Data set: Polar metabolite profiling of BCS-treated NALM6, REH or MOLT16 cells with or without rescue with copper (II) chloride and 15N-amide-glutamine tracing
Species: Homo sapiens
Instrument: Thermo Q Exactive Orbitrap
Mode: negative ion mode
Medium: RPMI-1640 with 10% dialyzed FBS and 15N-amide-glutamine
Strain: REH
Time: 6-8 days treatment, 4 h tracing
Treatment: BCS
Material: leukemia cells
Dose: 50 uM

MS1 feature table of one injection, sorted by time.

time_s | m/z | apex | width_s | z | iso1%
832 | 319.032 | 4.8e5 | 18 | - | -
834 | 345.059 | 5.6e5 | 14 | 1 | 17
836 | 110.026 | 4.9e5 | 21 | 1 | 9
836 | 159.529 | 4.7e5 | 12 | 2 | 14
836 | 364.027 | 3.6e5 | 14 | - | -
836 | 373.042 | 2.5e5 | 15 | - | -
836 | 663.117 | 2.1e5 | 11 | 1 | 27
836 | 390.982 | 1.4e5 | 37 | 1 | 16
838 | 240.052 | 1.1e6 | 12 | 1 | 11
838 | 424.038 | 1.6e5 | 12 | 1 | 21
838 | 342.045 | 1.3e6 | 14 | 1 | 12
838 | 216.052 | 4.5e5 | 14 | 1 | 10
838 | 172.063 | 1.7e5 | 12 | - | -
838 | 435.079 | 1.6e5 | 39 | 1 | 17
838 | 284.042 | 1.6e5 | 12 | 1 | 19
838 | 112.990 | 1.5e5 | 40 | - | -
839 | 386.009 | 1.6e5 | 14 | 1 | 9
839 | 146.048 | 1.6e5 | 26 | - | -
841 | 335.063 | 6.4e5 | 17 | 1 | 12
841 | 229.977 | 3.8e5 | 68 | - | -
841 | 273.062 | 2.5e5 | 14 | - | -
841 | 217.036 | 1.7e5 | 24 | - | -
842 | 275.042 | 1.9e5 | 19 | - | -
845 | 153.114 | 1.8e5 | 23 | - | -
847 | 424.055 | 1.9e5 | 20 | 1 | 19
868 | 347.027 | 1.2e6 | 17 | 1 | 13
870 | 380.048 | 1.4e5 | 59 | - | -
876 | 178.061 | 3.5e5 | 24 | - | -
876 | 235.080 | 2.6e5 | 26 | 1 | 7
877 | 369.199 | 2.5e5 | 17 | - | -
879 | 183.114 | 1.4e6 | 23 | - | -
879 | 131.084 | 1.3e6 | 23 | 1 | 6
879 | 195.088 | 7.0e5 | 23 | 1 | 7
880 | 138.095 | 2.9e5 | 24 | - | -
880 | 301.051 | 1.4e5 | 29 | - | -
885 | 205.096 | 1.8e5 | 27 | - | -
891 | 194.907 | 4.2e5 | 43 | - | -
892 | 442.933 | 1.5e5 | 20 | 1 | 23
892 | 519.051 | 1.4e5 | 20 | - | -
893 | 116.930 | 3.8e5 | 43 | - | -
897 | 254.983 | 3.6e5 | 15 | - | -
909 | 170.011 | 3.7e5 | 149 | 1 | 7
917 | 214.001 | 1.1e6 | 143 | 1 | 8
926 | 141.021 | 1.9e5 | 17 | - | -
928 | 384.004 | 1.9e5 | 16 | 1 | 16
928 | 254.983 | 1.4e5 | 14 | - | -
933 | 80.965 | 3.9e5 | 220 | - | -
933 | 320.896 | 1.4e5 | 232 | - | -
943 | 298.914 | 1.6e5 | 222 | - | -
946 | 258.922 | 2.6e5 | 287 | - | -
948 | 378.989 | 4.9e5 | 18 | - | -
948 | 213.983 | 1.9e6 | 37 | - | -
949 | 432.943 | 2.8e5 | 18 | - | -
949 | 167.977 | 1.8e5 | 22 | - | -
949 | 454.925 | 1.6e5 | 19 | - | -
953 | 413.959 | 2.0e5 | 20 | - | -
953 | 168.985 | 1.9e5 | 25 | - | -
953 | 322.981 | 1.7e5 | 20 | 1 | 16
953 | 155.002 | 1.6e5 | 43 | - | -
953 | 366.971 | 1.6e5 | 23 | - | -
954 | 426.956 | 2.2e5 | 22 | 1 | 16
957 | 166.056 | 1.9e5 | 411 | - | -
962 | 198.956 | 1.7e5 | 314 | - | -
965 | 335.009 | 2.7e5 | 23 | - | -
965 | 141.003 | 2.6e5 | 19 | - | -
969 | 444.949 | 1.5e5 | 22 | - | -
980 | 172.959 | 1.3e6 | 243 | - | -
992 | 363.978 | 6.7e5 | 20 | 1 | 15
1006 | 381.989 | 2.3e5 | 19 | 1 | 15
1027 | 406.903 | 2.2e5 | 176 | - | -
1030 | 111.011 | 3.9e5 | 62 | - | -
1033 | 401.961 | 1.4e5 | 19 | - | -
1034 | 232.926 | 2.6e5 | 187 | - | -
1036 | 425.972 | 2.1e5 | 19 | 1 | 16
1036 | 154.949 | 5.6e5 | 273 | - | -
1048 | 328.926 | 3.6e5 | 207 | - | -
1056 | 173.959 | 1.4e5 | 270 | - | -
1061 | 99.009 | 3.3e5 | 94 | - | -
1070 | 314.887 | 1.9e5 | 186 | - | -
1076 | 250.949 | 2.5e5 | 199 | - | -
1086 | 172.972 | 1.9e5 | 227 | - | -
1089 | 154.961 | 1.6e5 | 201 | - | -
1095 | 172.959 | 9.9e5 | 31 | - | -
1095 | 147.032 | 4.6e5 | 11 | - | -
1095 | 94.993 | 3.8e5 | 176 | - | -
1095 | 80.965 | 3.4e5 | 20 | - | -
1100 | 147.032 | 4.3e5 | 19 | - | -
1101 | 180.960 | 1.5e5 | 223 | - | -
1110 | 254.920 | 1.6e5 | 150 | - | -
1110 | 204.914 | 1.6e5 | 236 | - | -
1115 | 365.994 | 3.9e5 | 26 | - | -
1117 | 244.907 | 2.1e5 | 59 | - | -
1119 | 310.879 | 1.6e5 | 39 | - | -
1121 | 416.843 | 1.4e5 | 12 | - | -
1126 | 80.012 | 8.3e5 | 6 | - | -
1127 | 140.980 | 6.2e5 | 6 | - | -
1127 | 120.974 | 1.7e5 | 66 | - | -
1130 | 200.959 | 2.1e5 | 9 | - | -
1130 | 825.394 | 1.8e5 | 6 | - | -
1132 | 163.016 | 1.8e5 | 6 | - | -
1132 | 789.739 | 1.7e5 | 6 | - | -
1132 | 188.931 | 1.6e5 | 6 | - | -
1133 | 122.964 | 2.0e5 | 12 | - | -
1135 | 162.953 | 5.0e5 | 10 | - | -
1135 | 754.418 | 1.8e5 | 9 | - | -
1136 | 124.003 | 4.0e5 | 13 | - | -
1136 | 438.866 | 1.8e5 | 29 | - | -
1136 | 100.002 | 1.6e5 | 6 | - | -
1136 | 188.957 | 1.5e5 | 6 | - | -
1138 | 171.962 | 6.1e5 | 30 | - | -
1138 | 162.907 | 3.3e5 | 10 | - | -
1138 | 372.894 | 2.8e5 | 39 | - | -
1138 | 140.935 | 1.9e5 | 9 | - | -
1138 | 386.881 | 1.9e5 | 5 | - | -
1139 | 228.842 | 2.7e5 | 9 | - | -
1139 | 294.772 | 1.4e5 | 9 | - | -
1139 | 334.737 | 1.4e5 | 9 | - | -
1139 | 82.975 | 1.3e6 | 10 | - | -
1139 | 228.917 | 4.1e5 | 6 | - | -
1139 | 588.837 | 2.3e5 | 17 | - | -
1139 | 79.865 | 2.2e5 | 7 | - | -
1139 | 268.939 | 2.1e5 | 7 | - | -
1141 | 230.937 | 1.9e6 | 28 | - | -
1141 | 162.968 | 9.5e5 | 19 | - | -
1141 | 162.954 | 8.1e5 | 12 | - | -
1141 | 482.872 | 7.0e5 | 25 | - | -
1141 | 163.017 | 4.6e5 | 28 | - | -
1141 | 306.922 | 3.5e5 | 3 | - | -
1141 | 707.770 | 3.4e5 | 22 | - | -
1141 | 182.924 | 3.1e5 | 26 | - | -
1141 | 408.884 | 2.6e5 | 9 | - | -
1141 | 123.005 | 2.0e5 | 13 | - | -
1141 | 76.200 | 1.8e5 | 7 | - | -
1141 | 336.892 | 1.7e5 | 4 | - | -
1141 | 103.413 | 1.5e5 | 7 | - | -
1142 | 484.851 | 1.3e6 | 23 | - | -
1142 | 180.928 | 9.0e5 | 23 | - | -
1142 | 228.944 | 8.7e5 | 26 | - | -
1142 | 772.246 | 7.1e5 | 20 | - | -
1142 | 162.967 | 7.1e5 | 13 | - | -
1142 | 270.929 | 6.3e5 | 26 | - | -
1142 | 866.719 | 4.9e5 | 12 | - | -
1142 | 188.949 | 3.3e5 | 13 | - | -
1142 | 228.948 | 2.7e5 | 10 | - | -
1142 | 719.096 | 2.5e5 | 9 | - | -
1142 | 246.943 | 2.3e5 | 8 | - | -
1142 | 116.964 | 1.7e5 | 15 | - | -
1143 | 508.836 | 6.9e5 | 22 | - | -
1143 | 481.888 | 1.9e5 | 19 | - | -
1143 | 449.862 | 1.8e5 | 23 | - | -
1143 | 526.829 | 1.8e6 | 19 | - | -
1143 | 802.738 | 1.1e6 | 26 | - | -
1143 | 295.406 | 1.0e6 | 20 | - | -
1143 | 190.945 | 7.2e5 | 32 | - | -
1143 | 156.956 | 5.3e5 | 25 | - | -
1143 | 315.402 | 4.5e5 | 12 | - | -
1143 | 378.887 | 4.5e5 | 4 | - | -
1143 | 760.753 | 3.5e5 | 13 | - | -
1143 | 248.896 | 3.3e5 | 22 | - | -
1143 | 79.865 | 3.2e5 | 7 | - | -
1143 | 454.352 | 3.1e5 | 13 | 2 | 56
1143 | 527.331 | 2.9e5 | 13 | - | -
1143 | 165.975 | 2.8e5 | 13 | - | -
1143 | 878.711 | 2.7e5 | 10 | - | -
1143 | 697.105 | 2.7e5 | 6 | - | -
1143 | 103.414 | 2.6e5 | 9 | - | -
1143 | 655.291 | 2.2e5 | 9 | - | -
1143 | 590.816 | 2.0e5 | 16 | - | -
1143 | 367.907 | 2.0e5 | 10 | - | -
1143 | 394.853 | 1.8e5 | 20 | - | -
1143 | 73.728 | 1.6e5 | 29 | - | -
1143 | 408.855 | 1.5e5 | 7 | - | -
1145 | 560.317 | 9.1e5 | 18 | - | -
1145 | 654.789 | 8.3e5 | 16 | - | -
1145 | 256.928 | 7.0e5 | 28 | - | -
1145 | 652.790 | 2.1e6 | 21 | - | -
1145 | 309.952 | 1.9e6 | 26 | - | -
1145 | 270.943 | 1.9e6 | 28 | - | -
1145 | 402.873 | 1.7e6 | 26 | 1 | 8
1145 | 908.708 | 1.5e6 | 23 | - | -
1145 | 376.907 | 1.4e6 | 26 | 1 | 6
1145 | 897.705 | 1.4e6 | 23 | - | -
1145 | 277.925 | 9.7e5 | 26 | - | -
1145 | 352.863 | 6.8e5 | 25 | - | -
1145 | 792.242 | 5.7e5 | 14 | 2 | 82
1145 | 580.313 | 5.4e5 | 18 | - | -
1145 | 420.865 | 4.1e5 | 17 | - | -
1145 | 522.864 | 3.8e5 | 16 | - | -
1145 | 237.933 | 3.8e5 | 13 | - | -
1145 | 754.418 | 3.2e5 | 10 | - | -
1145 | 732.427 | 3.1e5 | 6 | - | -
1145 | 122.933 | 2.7e5 | 25 | - | -
1145 | 984.174 | 2.7e5 | 10 | - | -
1145 | 813.736 | 2.7e5 | 7 | - | -
1145 | 70.313 | 2.5e5 | 12 | - | -
1145 | 288.888 | 2.5e5 | 20 | - | -
1145 | 244.964 | 2.5e5 | 8 | - | -
1145 | 369.387 | 2.2e5 | 9 | - | -
1145 | 489.855 | 1.8e5 | 9 | - | -
1145 | 614.302 | 1.7e5 | 9 | - | -
